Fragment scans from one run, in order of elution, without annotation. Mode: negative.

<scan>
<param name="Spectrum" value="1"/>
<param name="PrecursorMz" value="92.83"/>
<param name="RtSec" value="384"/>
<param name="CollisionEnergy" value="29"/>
<mz>71.97 72.90 89.96 92.76</mz>
<intensity>2 8 2 999</intensity>
</scan>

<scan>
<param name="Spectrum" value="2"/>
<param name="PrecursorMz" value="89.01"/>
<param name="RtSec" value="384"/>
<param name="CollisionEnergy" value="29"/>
<mz>88.67</mz>
<intensity>999</intensity>
</scan>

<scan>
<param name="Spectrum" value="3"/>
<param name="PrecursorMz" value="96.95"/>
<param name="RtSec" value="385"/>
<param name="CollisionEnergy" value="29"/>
<mz>52.72 96.73</mz>
<intensity>27 999</intensity>
</scan>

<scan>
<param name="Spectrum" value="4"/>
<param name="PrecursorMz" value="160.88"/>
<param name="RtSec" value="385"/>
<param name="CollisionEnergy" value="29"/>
<mz>58.84 72.73 84.93 88.78 96.84 100.90 112.89 114.85 116.74 130.20 130.93 132.79 143.01 161.01</mz>
<intensity>141 292 140 449 343 421 229 191 999 241 939 883 149 282</intensity>
</scan>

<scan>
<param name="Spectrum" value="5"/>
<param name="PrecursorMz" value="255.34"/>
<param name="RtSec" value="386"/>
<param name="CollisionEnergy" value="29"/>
<mz>88.84 130.02 133.22 193.02 195.13 196.91 211.10 224.94 235.82 236.96 238.04 240.85 241.99 255.22</mz>
<intensity>58 82 58 146 64 71 392 105 96 676 163 131 94 999</intensity>
</scan>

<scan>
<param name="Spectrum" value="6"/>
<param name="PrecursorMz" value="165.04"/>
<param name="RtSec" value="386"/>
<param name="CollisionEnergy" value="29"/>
<mz>73.84 74.76 86.86 92.81 100.84 101.77 120.86 132.93 133.95 136.00 136.89 146.97 148.86 164.87</mz>
<intensity>213 248 231 441 351 451 563 619 206 308 999 487 623 354</intensity>
</scan>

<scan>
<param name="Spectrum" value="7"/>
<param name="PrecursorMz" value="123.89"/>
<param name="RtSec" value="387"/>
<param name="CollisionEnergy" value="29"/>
<mz>59.77 61.75 79.56 90.77 91.84 92.76 103.95 104.89 105.93 123.90</mz>
<intensity>52 999 807 40 96 69 131 381 25 373</intensity>
</scan>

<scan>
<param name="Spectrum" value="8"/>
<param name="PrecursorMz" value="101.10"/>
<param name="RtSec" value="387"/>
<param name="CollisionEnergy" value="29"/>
<mz>56.80 72.07 72.79 81.84 82.89 100.83</mz>
<intensity>12 1 13 13 9 999</intensity>
</scan>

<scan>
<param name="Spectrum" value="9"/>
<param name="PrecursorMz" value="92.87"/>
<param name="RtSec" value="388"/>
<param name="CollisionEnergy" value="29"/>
<mz>91.75 92.79</mz>
<intensity>128 999</intensity>
</scan>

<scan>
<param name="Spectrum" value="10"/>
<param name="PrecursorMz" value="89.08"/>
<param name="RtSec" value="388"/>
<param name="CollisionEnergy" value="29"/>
<mz>70.91 88.72</mz>
<intensity>1 999</intensity>
</scan>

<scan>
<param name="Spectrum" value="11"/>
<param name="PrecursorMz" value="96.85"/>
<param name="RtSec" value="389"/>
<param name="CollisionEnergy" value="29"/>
<mz>52.72 96.72</mz>
<intensity>29 999</intensity>
</scan>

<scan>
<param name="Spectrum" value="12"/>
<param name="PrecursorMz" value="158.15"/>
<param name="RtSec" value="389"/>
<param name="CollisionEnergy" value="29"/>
<mz>96.90 110.95 112.85 113.87 114.83 128.11 128.98 129.90 138.85 140.06 140.99 157.96</mz>
<intensity>13 6 21 7 14 5 11 6 23 5 6 999</intensity>
</scan>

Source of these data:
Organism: Nicotiana tabacum
Sample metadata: strain: White Burley; method: LC-MS negative ion mode, Thermo LTQ; material: leaf
Dataset: M-CMV infected Nicotiana tabacum
